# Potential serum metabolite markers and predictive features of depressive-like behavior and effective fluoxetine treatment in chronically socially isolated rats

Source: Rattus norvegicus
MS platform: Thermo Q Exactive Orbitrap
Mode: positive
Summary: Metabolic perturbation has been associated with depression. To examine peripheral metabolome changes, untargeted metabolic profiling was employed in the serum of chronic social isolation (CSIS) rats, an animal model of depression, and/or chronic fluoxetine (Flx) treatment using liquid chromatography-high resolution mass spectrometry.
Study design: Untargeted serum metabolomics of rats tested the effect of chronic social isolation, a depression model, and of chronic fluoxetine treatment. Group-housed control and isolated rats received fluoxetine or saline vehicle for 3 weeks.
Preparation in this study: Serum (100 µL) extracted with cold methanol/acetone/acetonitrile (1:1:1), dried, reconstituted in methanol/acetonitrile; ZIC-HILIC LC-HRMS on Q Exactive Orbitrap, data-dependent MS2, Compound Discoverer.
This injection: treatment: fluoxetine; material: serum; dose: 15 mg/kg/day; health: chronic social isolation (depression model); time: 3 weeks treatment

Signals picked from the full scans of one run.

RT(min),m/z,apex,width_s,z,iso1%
0.17,67.0417,1.1e5,17,-,-
0.23,64.0159,2.0e5,22,-,-
0.23,83.0563,1.4e5,32,-,-
0.28,84.0572,4.1e5,25,-,-
0.28,105.0421,2.8e5,46,-,-
0.35,74.0963,3.0e5,18,-,-
0.47,61.0398,5.5e5,32,-,-
0.47,83.0551,6.8e4,29,-,-
0.53,79.9897,2.9e4,39,-,-
0.53,75.0996,2.3e4,32,-,-
0.76,183.1011,5.2e5,11,-,-
0.76,83.0518,6.4e4,11,-,-
0.76,83.0651,4.3e4,29,-,-
0.88,722.6053,1.4e6,13,-,-
0.88,664.4556,1.4e6,24,-,-
0.88,671.5737,1.1e6,10,1,46
0.88,706.6107,8.1e5,13,1,48
0.88,896.7675,3.7e5,20,1,58
0.88,898.7815,2.5e5,24,-,-
0.88,599.5017,1.8e5,17,-,-
0.93,367.3348,1.8e6,10,-,-
0.93,315.1945,9.6e5,10,-,-
0.93,317.2101,9.4e5,10,-,-
0.93,319.2257,8.9e5,10,-,-
0.93,117.0696,7.8e5,13,-,-
0.93,279.2310,7.8e5,17,-,-
0.93,335.2205,7.0e5,10,1,22
0.93,131.0852,6.7e5,17,-,-
0.93,119.0853,6.3e5,17,-,-
0.93,175.1477,5.4e5,10,-,-
0.93,872.7665,5.2e5,24,1,50
0.93,115.0540,4.7e5,13,-,-
0.93,147.1165,4.6e5,10,-,-
0.93,133.1009,4.1e5,10,-,-
0.93,333.2049,4.1e5,10,-,-
0.93,152.0702,4.1e5,17,-,-
0.93,135.1165,3.9e5,10,-,-
0.93,121.1009,3.8e5,17,-,-
0.93,105.0697,3.6e5,10,-,-
0.93,145.1008,3.3e5,10,-,-
0.93,128.0617,3.1e5,13,-,-
0.93,109.1009,3.0e5,10,-,-
0.93,211.1687,2.8e5,17,-,-
0.93,161.0957,2.8e5,10,-,-
0.93,149.0958,2.7e5,10,-,-
0.93,123.1165,2.4e5,17,-,-
0.93,135.0801,2.2e5,13,-,-
0.93,159.1165,2.1e5,20,-,-
0.93,141.0695,2.0e5,17,-,-
0.93,200.1640,1.8e5,20,-,-
0.93,179.1062,1.6e5,10,-,-
0.93,111.0802,1.2e5,13,-,-
0.93,171.1375,1.1e5,17,-,-
0.93,151.0750,9.2e4,24,-,-
0.99,183.1011,1.2e6,13,-,-
0.99,169.0854,6.4e5,20,-,-
0.99,171.1487,4.5e5,17,-,-
0.99,351.2153,4.0e5,10,-,-
0.99,123.0801,3.6e5,13,-,-
0.99,168.1015,3.4e5,10,-,-
0.99,235.1685,3.3e5,13,-,-
0.99,233.1528,3.3e5,10,-,-
0.99,251.1844,2.9e5,17,-,-
0.99,139.1113,2.8e5,10,-,-
0.99,177.0905,2.6e5,13,-,-
0.99,194.1171,2.5e5,20,-,-
0.99,237.1476,2.3e5,24,-,-
0.99,570.4555,2.3e5,17,-,-
0.99,224.1274,2.1e5,20,-,-
0.99,284.1847,2.1e5,20,-,-
0.99,219.1373,2.0e5,17,-,-
0.99,253.1426,1.9e5,27,-,-
0.99,353.2312,1.9e5,17,-,-
0.99,195.1374,1.7e5,17,-,-
0.99,137.0958,1.5e5,20,-,-
0.99,225.1478,1.3e5,20,-,-
0.99,184.1328,1.0e5,20,-,-
0.99,209.1167,9.6e4,24,-,-
0.99,614.4818,8.4e4,20,-,-
0.99,241.1426,6.3e4,27,-,-
1.04,60.0445,1.5e6,13,-,-
1.04,114.0911,1.5e6,20,-,-
1.04,61.0398,1.4e6,13,-,-
1.04,84.0572,9.3e5,31,-,-
1.04,226.1431,4.6e5,10,-,-
1.04,874.7817,4.1e5,20,1,58
1.04,342.3355,3.8e5,17,-,-
1.04,156.1015,3.3e5,10,-,-
1.04,125.0958,2.9e5,13,-,-
1.04,170.1171,2.9e5,14,-,-
1.04,67.0417,2.5e5,31,-,-
1.04,128.1067,2.3e5,20,-,-
1.04,101.0788,2.1e5,17,-,-
1.04,306.2052,2.1e5,24,-,-
1.04,102.0660,2.0e5,70,-,-
1.04,182.1171,1.4e5,10,-,-
1.04,166.0858,1.4e5,20,-,-
1.04,102.0547,1.4e5,17,-,-
1.04,848.7661,1.3e5,17,-,-
1.04,101.0707,1.2e5,31,-,-
1.10,74.0599,1.3e6,20,-,-
1.10,208.1327,3.6e5,14,-,-
1.10,627.5332,3.0e5,20,-,-
1.10,192.1379,2.6e5,17,-,-
1.10,199.1436,1.7e5,14,-,-
1.10,222.1482,1.7e5,10,-,-
1.10,206.1171,1.2e5,14,-,-
1.10,296.1342,9.4e4,14,-,-
1.16,223.1688,1.2e6,10,-,-
1.16,169.1332,3.0e5,10,-,-
1.16,137.0707,2.7e5,14,-,-
1.16,108.0806,8.8e4,14,-,-
1.21,386.1353,6.1e5,24,1,19
1.21,504.3221,1.5e5,10,-,-
1.21,131.0893,2.1e4,20,-,-
1.27,183.1011,7.1e5,14,-,-
1.27,177.1018,3.3e5,17,-,-
1.27,111.0550,3.0e5,17,-,-
1.27,151.0862,2.7e5,17,-,-
1.27,158.0960,1.5e5,17,-,-
1.33,184.0752,5.2e5,23,-,-
1.33,120.0441,4.4e5,20,-,-
1.33,138.0546,3.2e5,17,-,-
1.33,335.2205,2.6e5,13,-,-
1.33,155.0699,1.7e5,10,-,-
1.33,228.1587,1.3e5,17,-,-
1.33,386.2523,1.3e5,13,-,-
1.33,277.0455,1.2e5,13,-,-
1.33,130.0608,7.8e4,17,-,-
1.33,357.2046,4.2e4,17,-,-
1.38,196.0963,1.1e6,13,-,-
1.38,251.0839,7.3e5,20,-,-
1.38,186.1120,5.6e5,16,-,-
1.38,172.0963,5.4e5,20,-,-
1.38,154.0494,5.3e5,10,-,-
1.38,120.0805,5.3e5,13,-,-
1.38,223.0514,4.9e5,17,-,-
1.38,200.1275,4.4e5,20,-,-
1.38,252.1585,4.2e5,13,-,-
1.38,208.0962,4.1e5,10,-,-
1.38,169.0755,4.0e5,13,-,-
1.38,267.1697,3.9e5,13,-,-
1.38,351.2154,3.6e5,17,-,-
1.38,227.1382,3.4e5,13,-,-
1.38,168.1014,2.8e5,13,-,-
1.38,214.1431,2.7e5,17,-,-
1.38,180.1014,2.5e5,29,-,-
1.38,230.1380,2.4e5,10,-,-
1.38,242.1378,2.3e5,17,-,-
1.38,205.0410,2.3e5,13,-,-
1.38,64.0158,2.3e5,29,-,-
1.38,254.1378,2.3e5,24,-,-
1.38,222.1120,2.1e5,13,-,-
1.38,241.1537,2.1e5,20,-,-
1.38,322.2001,2.0e5,10,-,-
1.38,228.1224,2.0e5,13,-,-
1.38,154.0858,1.9e5,26,-,-
1.38,255.1118,1.9e5,23,-,-
1.38,226.1068,1.9e5,17,-,-
1.38,254.1741,1.9e5,13,-,-
1.38,146.0630,1.8e5,13,-,-
1.38,165.1018,1.8e5,20,-,-
1.38,270.1690,1.8e5,17,-,-
1.38,165.0906,1.8e5,13,-,-
1.38,202.1432,1.7e5,13,-,-
1.38,225.0485,1.6e5,30,-,-
1.38,216.1224,1.6e5,23,-,-
1.38,235.1685,1.5e5,13,-,-
1.38,296.1845,1.5e5,13,-,-
1.38,286.1638,1.4e5,13,-,-
1.38,129.1019,1.4e5,20,-,-
1.38,161.0705,1.4e5,13,-,-
1.38,264.1585,1.4e5,10,-,-
1.38,155.1174,1.3e5,17,-,-
1.38,209.1166,1.3e5,17,-,-
1.38,176.0701,1.2e5,23,-,-
1.38,117.0695,1.2e5,13,-,-
1.38,151.1113,1.1e5,13,-,-
1.38,272.1482,1.1e5,30,-,-
1.38,266.1378,1.1e5,26,-,-
1.38,269.1374,1.0e5,17,-,-
1.38,164.1066,9.6e4,20,-,-
1.38,255.1582,9.1e4,13,-,-
1.38,135.1164,8.8e4,20,-,-
1.38,121.0645,8.6e4,10,-,-
1.38,300.1796,8.4e4,17,-,-
1.38,149.0957,8.1e4,26,-,-
1.38,195.1375,7.6e4,13,-,-
1.38,372.2171,5.8e4,17,-,-
1.38,238.0622,5.6e4,20,-,-
1.38,181.0854,5.5e4,23,-,-
1.38,225.1115,4.7e4,20,-,-
1.44,195.1223,1.2e6,13,-,-
1.44,130.0648,1.1e6,20,-,-
1.44,140.1067,8.4e5,13,-,-
1.44,151.0962,5.8e5,16,-,-
1.44,184.0964,4.6e5,13,-,-
1.44,168.1227,3.7e5,23,-,-
1.44,162.0909,2.8e5,13,-,-
1.44,212.1486,2.6e5,20,-,-
1.44,251.1847,2.1e5,23,-,-
1.44,158.1171,1.7e5,16,-,-
1.44,197.1280,1.6e5,17,-,-
1.44,144.0652,1.1e5,26,-,-
1.44,384.3458,5.7e4,46,-,-
1.50,239.1482,1.6e6,13,-,-
1.50,297.1436,1.0e6,23,-,-
1.50,256.1748,8.2e5,13,-,-
1.50,235.1071,5.6e5,19,-,-
1.50,226.1432,5.0e5,13,-,-
1.50,209.1014,2.2e5,16,-,-
1.50,304.1742,3.5e4,23,-,-
1.55,89.0707,1.6e6,13,-,-
1.55,344.2266,1.5e6,10,-,-
1.55,60.0445,1.2e6,23,-,-
1.55,158.0808,9.3e5,13,-,-
1.55,124.0390,8.7e5,13,-,-
1.55,164.0701,7.8e5,10,-,-
1.55,146.0808,7.5e5,10,-,-
1.55,194.0807,6.8e5,10,-,-
1.55,281.0580,5.3e5,13,-,-
1.55,160.0964,4.7e5,13,-,-
1.55,212.1275,4.3e5,20,-,-
1.55,198.1120,4.2e5,20,-,-
1.55,119.0601,4.2e5,13,-,-
1.55,144.1015,3.7e5,13,-,-
1.55,261.1225,3.6e5,13,-,-
1.55,112.0754,3.5e5,13,-,-
1.55,125.0706,3.2e5,13,-,-
1.55,183.1123,3.1e5,13,-,-
1.55,152.0702,3.1e5,13,-,-
1.55,137.0706,2.9e5,13,-,-
1.55,155.0810,2.6e5,13,-,-
1.55,181.0966,2.4e5,16,-,-
1.55,197.0915,2.2e5,13,-,-
1.55,244.1172,2.1e5,16,-,-
1.55,142.0859,2.1e5,13,-,-
1.55,211.1073,2.0e5,13,-,-
1.55,125.0958,2.0e5,13,-,-
1.55,140.0702,1.9e5,13,-,-
1.55,220.0966,1.8e5,46,-,-
1.55,143.0811,1.6e5,13,-,-
1.55,206.1169,1.5e5,16,-,-
1.55,156.1014,1.4e5,33,-,-
1.55,214.1068,1.4e5,26,-,-
1.55,80.0494,1.3e5,13,-,-
1.55,176.0371,1.3e5,10,-,-
1.55,190.1070,9.0e4,16,-,-
1.55,136.0753,8.8e4,16,-,-
1.55,368.4238,6.6e4,29,-,-
1.55,139.1187,6.2e4,36,-,-
1.55,103.9549,5.1e4,36,-,-
1.60,247.1068,1.2e6,19,-,-
1.60,245.0912,1.2e6,16,-,-
1.60,104.1067,8.7e5,29,-,-
1.60,219.1121,8.2e5,10,-,-
1.60,169.0967,6.1e5,13,-,-
1.60,213.1227,5.4e5,13,-,-
1.60,160.0753,5.0e5,10,-,-
1.60,141.0655,4.0e5,13,-,-
1.60,170.0807,3.4e5,13,-,-
1.60,201.1017,3.1e5,10,-,-
1.60,188.0701,2.9e5,13,-,-
1.60,110.0598,2.6e5,13,-,-
1.60,128.0703,2.1e5,16,-,-
1.60,76.0392,1.9e5,13,-,-
1.60,188.0912,1.9e5,13,-,-
1.60,251.1381,1.8e5,23,-,-
1.60,205.0966,1.1e5,19,-,-
1.60,148.0753,8.4e4,23,-,-
1.60,88.1118,4.7e4,36,-,-
1.60,100.0390,4.0e4,50,-,-
1.65,177.1017,1.2e6,13,-,-
1.65,132.0652,1.2e6,10,-,-
1.65,242.0748,7.9e5,16,-,-
1.65,128.1066,6.1e5,10,-,-
1.65,388.2527,6.1e5,10,-,-
1.65,104.0703,5.1e5,13,-,-
1.65,152.1066,4.3e5,13,-,-
1.65,225.1227,3.5e5,13,-,-
1.65,319.1256,3.3e5,16,-,-
1.65,241.0811,3.1e5,16,-,-
1.65,189.0939,2.6e5,10,-,-
1.65,237.1227,1.7e5,13,-,-
1.65,182.0807,1.2e5,19,-,-
1.65,191.0809,7.0e4,33,-,-
1.65,83.0514,7.0e4,29,-,-
1.65,141.1131,3.9e4,29,-,-
1.71,134.0961,7.0e5,29,-,-
1.71,283.1279,3.4e5,10,-,-
1.71,195.1124,2.4e5,13,-,-
1.71,601.2639,2.1e5,10,-,-
1.71,285.0748,1.4e5,19,-,-
1.71,135.0913,1.2e5,20,-,-
1.71,204.0685,1.1e5,23,-,-
1.71,412.2138,7.9e4,13,-,-
1.76,139.0498,1.8e6,10,-,-
1.76,202.1068,1.6e6,10,-,-
1.76,184.0963,9.8e5,13,-,-
1.76,432.2790,5.5e5,10,-,-
1.76,96.0441,4.8e5,13,-,-
1.76,246.1327,4.6e5,10,-,-
1.76,299.1380,3.3e5,23,1,20
1.76,171.1123,2.0e5,23,-,-
1.82,144.9818,1.8e6,69,-,-
1.82,146.9799,8.6e5,55,1,4
1.82,114.0910,8.0e5,13,-,-
1.82,342.3353,6.4e5,13,1,21
1.82,178.0890,5.8e5,10,-,-
1.82,178.0629,4.8e5,13,-,-
1.82,366.3350,4.6e5,13,-,-
1.82,83.0574,4.3e5,39,-,-
1.82,135.0549,3.3e5,13,-,-
1.82,370.3664,3.3e5,13,-,-
1.82,133.0756,2.4e5,13,-,-
1.82,205.1329,2.3e5,16,-,-
1.82,109.0474,2.2e5,13,-,-
1.82,390.3353,2.1e5,13,-,-
1.82,368.3511,1.7e5,16,-,-
1.82,285.1435,1.5e5,10,-,-
1.82,278.2102,1.4e5,13,-,-
1.82,121.0757,1.3e5,13,-,-
1.82,168.0650,1.2e5,10,-,-
1.82,118.1223,8.4e4,20,-,-
1.82,110.0197,7.7e4,33,-,-
1.82,85.0665,6.9e4,52,-,-
1.82,256.2992,5.8e4,29,-,-
1.82,241.0990,5.0e4,39,-,-
1.82,113.0706,3.7e4,20,-,-
1.87,83.0575,6.2e5,36,-,-
1.87,255.0641,2.9e5,13,-,-
1.87,219.1120,2.1e5,16,-,-
1.87,175.0473,1.8e5,10,-,-
1.87,182.1170,1.5e5,23,-,-
1.87,167.0810,1.4e5,33,-,-
1.87,126.0546,1.1e5,13,-,-
1.87,84.0659,9.1e4,39,-,-
1.93,130.0648,1.1e6,13,-,-
1.93,243.1012,2.6e5,16,-,-
1.93,102.0547,2.0e5,13,-,-
1.93,199.1071,1.7e5,19,-,-
1.93,83.0445,4.3e4,26,-,-
1.93,107.0601,4.0e4,69,-,-
1.98,127.0498,5.5e5,13,-,-
1.98,173.1280,2.5e5,10,-,-
1.98,166.0487,2.4e5,23,-,-
1.98,77.0372,5.4e4,19,-,-
2.03,126.0910,1.6e6,13,1,7
2.03,408.2033,1.5e6,13,1,21
2.03,207.0485,4.8e5,23,-,-
2.03,125.1070,4.2e5,13,-,-
2.03,156.1015,2.9e5,13,-,-
2.03,224.0619,2.5e5,23,-,-
2.03,143.1176,1.6e5,16,-,-
2.03,155.0809,1.2e5,26,-,-
2.03,641.1442,9.2e4,16,-,-
2.03,224.1538,7.6e4,19,-,-
2.03,154.0227,6.1e4,26,-,-
2.09,164.0734,8.5e5,13,-,-
2.09,224.0682,8.3e5,23,-,-
2.09,224.0650,4.6e5,29,-,-
2.09,143.0851,3.6e5,23,-,-
2.09,486.1770,3.4e5,10,-,-
2.09,225.0745,2.9e5,23,-,-
2.09,520.3309,2.8e5,9,-,-
2.09,116.0614,2.8e5,23,-,-
2.09,166.0340,2.3e5,19,-,-
2.09,166.0354,2.2e5,16,-,-
2.09,209.0432,2.1e5,13,-,-
2.09,182.0360,2.0e5,19,-,-
2.09,152.0257,1.9e5,23,-,-
2.09,144.0564,1.5e5,19,-,-
2.09,179.0535,1.4e5,13,-,-
2.09,101.0374,1.2e5,23,-,-
2.09,130.0727,1.1e5,16,-,-
2.09,246.0646,7.6e4,26,-,-
2.09,127.0534,6.8e4,23,-,-
2.09,125.0077,6.6e4,23,-,-
2.09,67.0534,3.3e4,23,-,-
2.14,165.0461,1.7e6,19,-,-
2.14,225.0809,1.3e6,22,-,-
2.14,151.0304,1.2e6,23,1,8
2.14,128.0616,9.7e5,23,1,16
2.14,84.0572,8.1e5,94,1,6
2.14,248.0828,7.7e5,23,1,12
2.14,141.0097,7.4e5,23,1,9
2.14,60.0445,7.0e5,94,-,-
2.14,138.9941,6.3e5,23,1,11
2.14,140.0257,6.1e5,23,-,-
2.14,129.0694,6.0e5,23,-,-
2.14,115.0538,5.8e5,23,-,-
2.14,154.0771,5.8e5,16,-,-
2.14,227.0778,4.7e5,19,-,-
2.14,219.1734,4.5e5,16,-,-
2.14,474.1773,3.6e5,10,-,-
2.14,168.0802,3.3e5,23,-,-
2.14,177.0460,3.1e5,26,-,-
2.14,167.0730,3.0e5,16,1,19
2.14,390.1485,2.9e5,19,-,-
2.14,170.0806,2.9e5,13,-,-
